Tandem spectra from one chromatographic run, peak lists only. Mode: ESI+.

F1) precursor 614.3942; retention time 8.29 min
613.4036  4; 614.3928  100; 614.8934  58

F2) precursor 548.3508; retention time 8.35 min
545.3446  24; 546.3579  13; 548.3535  100

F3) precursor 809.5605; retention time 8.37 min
184.0730  4; 207.9990  10; 807.4863  10; 809.5605  100

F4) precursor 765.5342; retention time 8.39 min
140.0723  3; 184.0724  6; 488.2806  5; 763.4604  6; 765.5350  100

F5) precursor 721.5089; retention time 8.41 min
184.0742  6; 245.1438  3; 299.2596  5; 313.2754  3; 519.2537  3; 719.4390  6; 721.5071  100

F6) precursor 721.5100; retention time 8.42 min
184.0747  3; 200.9523  2; 313.2805  2; 718.4407  3; 719.4398  13; 721.5071  100

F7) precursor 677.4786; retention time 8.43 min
674.3875  2; 674.4522  2; 675.4061  3; 675.4471  4; 677.4802  100

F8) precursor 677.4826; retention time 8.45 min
371.7068  2; 674.4356  2; 675.4100  3; 675.4521  4; 677.4846  100

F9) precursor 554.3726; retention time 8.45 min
121.1031  3; 550.6301  5; 551.3583  4; 551.6345  27; 552.6418  6; 554.3726  100

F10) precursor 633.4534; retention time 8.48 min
123.0419  2; 128.9519  2; 333.1655  3; 631.4211  11; 633.4544  100

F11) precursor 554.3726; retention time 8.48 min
121.1014  3; 227.2011  4; 550.6294  4; 551.6334  45; 552.3641  4; 552.6374  10; 554.3704  100

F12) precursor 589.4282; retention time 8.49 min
411.3626  54; 412.3669  11; 413.3698  3; 429.3771  3; 587.3622  2; 587.3977  3; 587.5468  12; 589.4291  100

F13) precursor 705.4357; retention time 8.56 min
89.0609  5; 133.0838  5; 177.1095  3; 184.0756  5; 702.4155  3; 703.4407  14; 705.4355  100

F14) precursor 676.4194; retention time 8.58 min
89.0601  1; 128.9548  2; 133.0869  1; 166.0881  2; 188.1018  1; 200.9509  2; 289.1596  1; 333.1902  1; 427.2993  1; 673.4126  1; 673.4938  1; 674.4080  1; 676.4197  100

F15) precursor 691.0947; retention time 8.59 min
133.0901  2; 177.1108  2; 210.1165  2; 216.9246  2; 227.1272  2; 377.2288  2; 646.7399  2; 647.0791  2; 676.0856  4; 676.4147  3; 687.4485  1; 689.3771  2; 689.4518  3; 691.0943  100

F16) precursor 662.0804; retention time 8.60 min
133.0850  2; 144.0760  3; 166.0880  2; 177.1125  2; 188.1001  2; 311.2914  2; 333.1895  1; 377.2227  2; 646.7341  2; 659.4025  2; 659.4598  2; 659.7255  1; 660.4168  1; 662.0775  100

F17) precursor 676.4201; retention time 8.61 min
144.0764  2; 177.1127  1; 211.0963  1; 419.2196  1; 632.0532  12; 632.3887  10; 632.7288  5; 646.7314  3; 647.0654  3; 661.4072  3; 661.7596  1; 673.4680  2; 674.4051  1; 676.4182  100

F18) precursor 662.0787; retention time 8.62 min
89.0599  1; 133.0872  1; 144.0773  2; 166.0900  3; 177.1114  2; 221.1425  1; 333.1920  2; 618.3929  1; 632.0536  1; 646.7334  4; 647.0662  3; 659.4430  2; 660.4076  1; 662.0781  100

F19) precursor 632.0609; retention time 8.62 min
89.0612  1; 124.0799  1; 133.0863  1; 144.0776  1; 166.0892  1; 177.1099  2; 221.1376  1; 333.1900  1; 377.2118  1; 628.6215  1; 629.4344  1; 630.0566  1; 630.3779  1; 632.0586  100

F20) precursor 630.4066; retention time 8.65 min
89.0613  70; 102.0667  43; 133.0860  100; 144.0763  82; 166.0896  52; 177.1140  60; 188.1031  35; 210.1168  27; 221.1400  45; 333.1877  27; 421.2365  35; 602.7097  35; 628.6135  35

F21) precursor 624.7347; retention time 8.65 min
477.9891  4; 540.0064  11; 558.0173  3; 602.7085  9; 603.0407  9; 603.3762  4; 622.0298  100; 623.0322  17

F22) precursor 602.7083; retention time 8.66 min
89.0606  2; 133.0853  2; 144.0766  1; 166.0898  1; 177.1112  1; 333.1892  1; 377.2153  1; 600.7015  1; 601.0400  1; 602.7077  100

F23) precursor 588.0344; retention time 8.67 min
89.0604  2; 133.0853  4; 144.0770  1; 166.0908  1; 177.1106  2; 188.1009  1; 289.1616  1; 333.1905  1; 377.2143  1; 586.0234  1; 586.3593  1; 588.0312  100

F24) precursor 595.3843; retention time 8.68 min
89.0604  33; 102.0687  9; 133.0854  42; 144.0768  20; 177.1128  21; 210.1155  9; 221.1402  12; 333.1896  16; 377.2160  17; 421.2421  14; 573.3572  98; 573.6891  100; 574.0247  49; 574.3666  15

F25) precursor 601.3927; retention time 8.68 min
89.0607  87; 133.0871  100; 144.0757  38; 166.0901  77; 177.1116  94; 188.1024  41; 210.1172  27; 333.1896  46; 377.2141  73; 421.2370  36

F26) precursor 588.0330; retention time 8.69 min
89.0609  2; 133.0849  2; 144.0776  2; 166.0903  1; 177.1119  2; 289.1646  1; 333.1884  1; 377.2138  1; 573.3561  1; 586.0275  1; 586.3572  1; 588.0319  100

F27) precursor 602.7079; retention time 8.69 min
89.0601  2; 133.0864  1; 144.0761  1; 166.0902  1; 177.1115  1; 377.2139  1; 558.6830  1; 559.0159  1; 559.3514  1; 588.0325  1; 588.3701  1; 600.7052  1; 601.0344  1; 602.7079  100

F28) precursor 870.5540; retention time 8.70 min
89.0604  1; 133.0854  2; 144.0770  1; 166.0884  1; 177.1131  1; 573.3566  1; 805.0143  1; 826.5236  1; 827.0314  1; 848.5319  1; 867.5735  1; 868.0679  1; 868.5954  1; 870.5524  100

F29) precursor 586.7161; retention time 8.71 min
89.0602  22; 133.0855  34; 144.0768  26; 166.0905  27; 177.1117  25; 221.1377  12; 333.1871  13; 377.2137  13; 419.2273  11; 421.2430  10; 558.6779  11; 583.3932  93; 583.8940  100; 584.3958  34

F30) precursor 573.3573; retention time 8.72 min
89.0612  2; 133.0862  3; 144.0774  1; 166.0900  1; 177.1119  1; 333.1882  1; 375.2003  1; 377.2132  1; 421.2410  1; 569.3175  1; 571.3497  1; 571.6804  1; 573.3562  100

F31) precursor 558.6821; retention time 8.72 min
89.0600  2; 124.0801  1; 133.0864  4; 144.0771  2; 166.0901  1; 177.1113  2; 199.0939  1; 210.1142  1; 221.1398  1; 333.1898  1; 377.2154  1; 556.6749  1; 557.0098  1; 558.6810  100

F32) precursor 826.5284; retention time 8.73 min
89.0604  1; 133.0860  2; 144.0778  1; 177.1116  1; 188.1033  1; 826.5274  100

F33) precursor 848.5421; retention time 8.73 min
89.0598  1; 133.0862  3; 144.0767  1; 166.0904  1; 177.1131  1; 782.5015  2; 783.0053  1; 783.5032  1; 804.5209  1; 805.5219  1; 812.4987  1; 846.5577  1; 848.5400  100

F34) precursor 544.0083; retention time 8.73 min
89.0599  2; 102.0680  1; 133.0857  4; 144.0770  2; 166.0900  1; 177.1113  2; 221.1389  1; 333.1868  2; 377.2167  2; 421.2408  1; 525.2944  1; 542.0025  2; 542.3354  2; 544.0057  100

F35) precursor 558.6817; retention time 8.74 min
89.0606  2; 133.0862  2; 144.0763  1; 166.0898  1; 177.1114  1; 333.1857  1; 377.2144  1; 525.2892  1; 556.6722  1; 557.0103  1; 558.6810  100

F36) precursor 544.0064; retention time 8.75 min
89.0604  2; 133.0864  4; 144.0768  1; 166.0891  1; 177.1121  2; 289.1649  1; 333.1859  1; 377.2139  1; 421.2420  1; 463.2527  1; 525.2892  1; 542.0006  2; 542.3351  2; 544.0057  100

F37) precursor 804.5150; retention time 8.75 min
89.0603  1; 133.0859  2; 166.0900  1; 177.1125  1; 804.5146  100

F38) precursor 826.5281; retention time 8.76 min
133.0850  1; 166.0906  1; 177.1150  1; 760.4902  8; 760.9916  6; 761.4896  3; 761.9899  1; 782.4996  3; 783.0056  2; 804.5107  1; 823.5037  1; 823.5665  1; 824.5607  1; 826.5270  100

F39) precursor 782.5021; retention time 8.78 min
89.0597  1; 133.0859  2; 177.1130  1; 782.5009  100

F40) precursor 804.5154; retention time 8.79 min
89.0592  1; 133.0846  2; 144.0791  1; 377.2172  1; 738.4749  14; 738.9789  12; 739.4798  5; 739.9729  3; 760.4890  3; 760.9877  2; 761.9960  1; 768.4820  1; 768.9774  1; 804.5141  100

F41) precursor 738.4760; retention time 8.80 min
89.0608  1; 133.0856  2; 177.1118  1; 738.4746  100

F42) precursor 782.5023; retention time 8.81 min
177.1094  1; 184.0727  2; 716.4623  15; 716.9630  14; 717.4654  5; 717.9667  2; 724.4438  1; 738.4764  3; 738.9803  3; 739.4774  1; 746.4616  2; 779.5471  3; 780.5460  2; 782.5020  100

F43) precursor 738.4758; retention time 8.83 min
89.0596  1; 133.0858  1; 144.0774  1; 177.1122  1; 738.4749  100

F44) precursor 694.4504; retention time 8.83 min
89.0613  1; 133.0858  1; 177.1113  1; 694.4487  100

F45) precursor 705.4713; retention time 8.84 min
89.0602  10; 133.0859  12; 144.0772  9; 177.1119  9; 333.1890  4; 377.2140  5; 672.4360  100; 672.9379  67; 673.4405  28; 673.9375  13; 701.9447  5; 702.4331  20; 702.9390  14; 703.4379  8

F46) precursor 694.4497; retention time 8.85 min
89.0605  1; 133.0858  1; 177.1114  1; 694.4485  100

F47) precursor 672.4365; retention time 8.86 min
89.0607  1; 133.0861  1; 177.1114  1; 672.4355  100

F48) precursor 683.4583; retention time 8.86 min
89.0611  15; 133.0865  19; 144.0771  9; 177.1119  11; 333.1890  10; 377.2163  12; 421.2408  8; 650.4227  100; 650.9247  77; 651.4265  31; 651.9250  12; 680.4240  21; 680.9238  16; 681.4281  12

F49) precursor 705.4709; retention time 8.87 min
672.4350  100; 672.9373  75; 673.4390  33; 673.9415  8; 702.4380  7; 702.9377  5; 703.4380  3

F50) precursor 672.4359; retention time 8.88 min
89.0607  1; 133.0861  1; 177.1119  1; 672.4353  100

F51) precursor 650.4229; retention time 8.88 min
89.0609  1; 133.0861  1; 177.1110  1; 647.4711  1; 650.4219  100

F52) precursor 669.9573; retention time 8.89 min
89.0606  56; 133.0864  100; 144.0754  67; 166.0888  38; 177.1121  57; 188.1030  20; 210.1163  17; 221.1369  16; 333.1901  22; 377.2124  23; 628.4095  37; 628.9103  25; 667.4466  16

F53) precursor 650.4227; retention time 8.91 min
89.0607  1; 133.0859  1; 647.4694  1; 650.4225  100

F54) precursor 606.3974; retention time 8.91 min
89.0608  1; 133.0860  1; 177.1121  1; 603.4439  1; 604.4477  1; 606.3959  100

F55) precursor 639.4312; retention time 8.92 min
89.0594  5; 133.0852  5; 144.0771  4; 283.2632  6; 333.1884  4; 606.3951  100; 606.8973  62; 607.3975  31; 607.9005  6; 636.3965  7; 636.8993  4; 637.3958  4

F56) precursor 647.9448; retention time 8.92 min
89.0615  74; 133.0863  100; 144.0770  61; 166.0914  44; 177.1117  48; 333.1917  39; 377.2142  33; 421.2430  46; 584.3807  54; 589.3415  37; 606.3984  55; 606.8943  35; 645.4375  46; 646.4061  30

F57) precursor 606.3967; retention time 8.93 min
89.0602  1; 133.0859  1; 177.1127  1; 603.4475  1; 606.3961  100

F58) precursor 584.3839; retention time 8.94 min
89.0606  1; 133.0862  2; 177.1121  1; 584.3827  100

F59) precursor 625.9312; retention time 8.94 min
133.0868  3; 540.0063  5; 541.0075  9; 622.0293  22; 623.0332  100; 624.0369  16

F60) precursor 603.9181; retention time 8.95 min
89.0602  94; 133.0851  100; 144.0775  64; 166.0894  56; 177.1112  92; 188.1036  29; 221.1389  30; 333.1915  29; 377.2166  48; 427.3576  35; 505.3311  33; 563.3715  26

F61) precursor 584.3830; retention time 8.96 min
89.0605  1; 133.0859  1; 177.1118  1; 584.3822  100

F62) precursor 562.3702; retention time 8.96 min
89.0600  1; 133.0862  1; 177.1131  1; 282.2772  1; 559.4187  2; 560.4219  1; 562.3696  100

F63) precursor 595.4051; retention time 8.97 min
89.0612  6; 133.0857  4; 144.0774  3; 177.1126  3; 333.1903  3; 377.2167  6; 562.3699  100; 562.8726  54; 563.3718  23; 563.8737  6; 592.3749  5; 593.3712  3; 593.4113  3; 595.4022  4

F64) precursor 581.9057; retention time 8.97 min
89.0602  45; 133.0859  100; 144.0766  52; 166.0883  25; 177.1112  76; 188.1028  16; 221.1378  24; 333.1882  34; 377.2102  27; 419.2221  16; 578.6603  28; 579.3687  31

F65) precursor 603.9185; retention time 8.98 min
133.0882  100; 144.0732  42; 177.1114  43; 200.9519  48; 221.1379  44; 377.2130  63; 389.2466  58; 505.3328  51; 540.3565  91; 540.8591  57; 562.3735  74; 562.8672  76; 563.3620  50; 601.4481  60

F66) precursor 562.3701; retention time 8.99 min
89.0605  1; 133.0864  1; 177.1124  1; 282.2793  1; 310.3123  1; 559.4161  1; 562.3692  100

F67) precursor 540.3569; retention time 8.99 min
89.0609  1; 133.0863  1; 177.1148  1; 537.3447  1; 540.3562  100

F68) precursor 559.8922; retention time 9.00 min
89.0598  100; 133.0864  90; 144.0776  54; 166.0898  44; 177.1123  82; 188.1004  62; 261.1496  30; 289.1649  32; 333.1897  55; 334.1917  30; 377.2174  41; 525.2802  31

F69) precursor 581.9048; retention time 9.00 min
89.0601  100; 123.0420  38; 133.0876  50; 283.2607  34; 377.2195  44; 397.3773  86; 518.8386  45; 540.3591  92; 540.8492  34; 578.4204  31; 578.6585  44; 579.3928  69; 579.6638  36

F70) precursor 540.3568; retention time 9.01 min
89.0614  1; 133.0853  1; 177.1101  1; 540.3560  100

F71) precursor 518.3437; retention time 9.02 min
89.0613  1; 133.0856  2; 177.1122  1; 515.3937  2; 516.3959  1; 518.3427  100

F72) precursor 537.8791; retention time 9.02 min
89.0615  50; 124.0804  21; 133.0867  100; 144.0755  34; 177.1116  80; 200.9515  21; 225.0464  19; 282.2807  30; 285.0129  26; 289.1632  19; 333.1833  26; 355.0707  88; 535.2653  39; 535.3478  29

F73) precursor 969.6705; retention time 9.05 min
140.0673  1; 177.1141  1; 966.7200  1; 967.5580  1; 967.6323  1; 969.6703  100

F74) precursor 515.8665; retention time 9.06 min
85.1019  39; 89.0607  84; 133.0864  100; 144.0771  34; 166.0894  37; 239.1288  33; 457.3147  40

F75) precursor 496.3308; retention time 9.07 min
89.0609  2; 133.0896  1; 199.0919  1; 313.2740  1; 494.5684  2; 496.3301  100

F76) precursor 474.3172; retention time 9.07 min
85.1021  1; 89.0596  2; 133.0851  2; 177.1135  1; 209.0787  1; 333.1866  1; 471.3001  1; 471.3640  2; 474.3169  100

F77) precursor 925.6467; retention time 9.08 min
333.0840  1; 925.6456  100

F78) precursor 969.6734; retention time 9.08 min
133.0844  1; 882.6130  2; 967.5655  1; 969.6707  100

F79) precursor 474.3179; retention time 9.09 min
111.0842  1; 133.0847  3; 349.2756  1; 377.2083  1; 471.3180  1; 471.3619  2; 474.3171  100

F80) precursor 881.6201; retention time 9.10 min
881.6191  100

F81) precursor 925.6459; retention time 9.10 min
333.0755  1; 337.2700  1; 922.0112  1; 925.6462  100

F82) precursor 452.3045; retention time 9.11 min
89.0614  6; 123.0816  5; 177.1100  5; 187.1455  10; 201.1658  5; 203.1805  4; 452.3029  100

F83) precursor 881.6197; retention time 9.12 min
879.5883  1; 881.6200  100

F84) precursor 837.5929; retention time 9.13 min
747.4863  1; 835.5457  1; 837.5925  100

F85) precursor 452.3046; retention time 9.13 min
181.0860  9; 187.1493  12; 189.1653  9; 201.1618  8; 391.3273  8; 449.2961  8; 450.2887  8; 452.3039  100

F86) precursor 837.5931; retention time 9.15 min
184.0723  1; 545.3381  1; 835.5563  1; 837.5932  100

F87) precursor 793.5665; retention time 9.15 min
184.0735  1; 265.2498  1; 605.5507  8; 606.5554  4; 607.5555  1; 791.5385  1; 793.5674  100

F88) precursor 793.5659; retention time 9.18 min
184.0743  1; 339.2854  1; 354.3015  1; 605.5512  10; 606.5572  5; 607.5647  1; 791.5307  1; 793.5669  100

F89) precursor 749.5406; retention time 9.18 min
184.0738  8; 466.2855  1; 577.5208  1; 746.6018  1; 747.4968  1; 749.5404  100

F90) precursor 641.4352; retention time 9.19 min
227.1329  4; 255.2330  7; 283.2609  39; 284.2679  8; 311.2950  24; 345.2455  3; 384.2027  3; 421.2402  3; 638.4532  11; 638.6025  4; 639.4083  6; 639.4545  7; 639.6238  5; 641.4372  100

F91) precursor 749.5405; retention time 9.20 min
125.0027  1; 135.1177  1; 184.0734  10; 185.0765  1; 577.5189  1; 746.5276  1; 747.4774  1; 747.5267  1; 749.5405  100

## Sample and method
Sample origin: Homo sapiens
MS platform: maXis
Study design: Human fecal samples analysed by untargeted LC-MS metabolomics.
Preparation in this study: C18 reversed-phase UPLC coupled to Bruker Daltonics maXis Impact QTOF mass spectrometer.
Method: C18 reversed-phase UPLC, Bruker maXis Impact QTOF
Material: feces
Data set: ONR - Human- QTOF
